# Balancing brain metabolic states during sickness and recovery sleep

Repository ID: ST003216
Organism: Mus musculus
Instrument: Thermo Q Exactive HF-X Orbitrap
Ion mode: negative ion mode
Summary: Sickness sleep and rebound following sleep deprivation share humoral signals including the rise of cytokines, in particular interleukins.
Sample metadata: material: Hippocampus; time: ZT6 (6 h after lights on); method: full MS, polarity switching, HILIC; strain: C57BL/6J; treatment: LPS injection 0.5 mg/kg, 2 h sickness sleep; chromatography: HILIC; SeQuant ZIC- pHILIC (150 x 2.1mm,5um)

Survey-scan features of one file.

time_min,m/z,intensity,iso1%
0.07,94.9805,8.5e6,-
0.11,91.0220,5.6e6,-
0.14,94.9805,8.8e6,-
0.20,94.9805,8.9e6,-
0.20,91.0220,5.8e6,-
0.45,166.0542,9.5e6,-
0.45,94.9806,8.6e6,-
0.53,94.9805,8.7e6,-
0.70,94.9805,9.1e6,-
0.70,101.0607,4.5e6,-
0.75,91.0220,6.1e6,-
0.79,166.0542,1.0e7,-
0.79,94.9805,9.0e6,-
0.98,101.0607,4.5e6,-
1.00,166.0542,1.0e7,-
1.12,94.9805,9.4e6,-
1.25,339.1995,4.5e7,19
1.25,293.1792,1.0e7,14
1.25,392.9764,8.5e6,11
1.25,121.0293,4.6e6,-
1.27,311.1684,8.8e7,19
1.27,325.1840,8.7e7,19
1.27,265.1477,5.9e7,13
1.27,297.1527,2.9e7,19
1.27,834.5302,7.6e6,48
1.29,327.2326,8.0e6,23
1.29,91.0219,6.5e6,-
1.30,255.2328,2.2e8,18
1.30,303.2327,1.8e8,22
1.30,281.2485,5.4e7,19
1.32,270.2074,6.0e6,17
1.34,199.1702,8.3e6,11
1.34,227.2016,7.7e6,18
1.38,695.4282,2.6e7,41
1.38,347.2100,6.0e6,41
1.40,91.0220,5.8e6,-
1.42,157.1232,8.4e6,-
1.42,101.0606,4.6e6,-
1.43,419.2930,5.7e6,23
1.43,121.0293,4.8e6,-
1.43,449.3036,4.5e6,20
1.45,106.0409,1.2e7,-
1.45,357.3009,4.8e6,23
1.47,283.2641,4.9e8,20
1.49,254.2489,7.1e6,-
1.53,282.2802,1.3e8,18
1.53,279.1239,6.6e6,15
1.53,413.1968,5.9e6,23
1.53,820.5721,4.9e6,-
1.60,524.2780,4.5e6,27
1.68,94.9805,9.1e6,-
1.69,106.0409,8.2e6,5
1.77,435.2511,5.9e6,20
1.79,556.3255,1.0e7,28
1.79,409.2359,8.6e6,22
1.81,101.0607,4.6e6,-
1.82,149.0008,1.4e7,4
1.82,218.1033,8.6e6,-
1.82,121.0294,4.8e6,-
1.86,149.0008,1.5e7,4
1.86,89.0244,4.9e6,-
1.88,174.9565,4.9e6,-
1.92,89.0244,1.5e7,4
1.92,94.9805,9.5e6,-
1.92,128.0352,4.5e6,-
1.94,166.0542,1.7e7,6
1.97,91.0220,5.7e6,-
1.99,75.0086,2.3e8,3
2.01,75.0087,2.9e8,3
2.01,94.9805,8.9e6,-
2.07,75.0087,4.9e8,-
2.12,75.0138,5.5e6,-
2.14,91.0219,5.6e6,-
2.16,75.0086,6.1e8,3
2.16,157.1232,4.6e6,-
2.22,75.0086,5.6e8,3
2.24,75.0086,6.1e8,2
2.24,149.0007,9.9e6,-
2.25,157.1231,4.7e6,-
2.27,75.0033,5.9e6,3
2.27,91.0219,5.5e6,-
2.29,149.0006,1.2e7,4
2.29,75.0096,6.0e6,-
2.31,75.0039,5.0e6,3
2.35,75.0086,5.3e8,3
2.35,149.0006,1.5e7,4
2.40,75.0086,5.0e8,0
2.42,121.0294,4.6e6,-
2.44,75.0086,4.6e8,0
2.46,76.0119,1.1e7,-
2.48,157.1231,4.5e6,-
2.52,282.2800,5.1e6,-
2.55,91.0220,5.6e6,-
2.55,101.0606,4.8e6,-
2.57,255.2328,7.5e6,-
2.65,106.0409,5.0e7,-
2.67,75.0086,1.6e8,-
2.70,75.0087,1.2e8,-
2.74,109.0406,6.8e6,6
2.74,91.0301,5.6e6,5
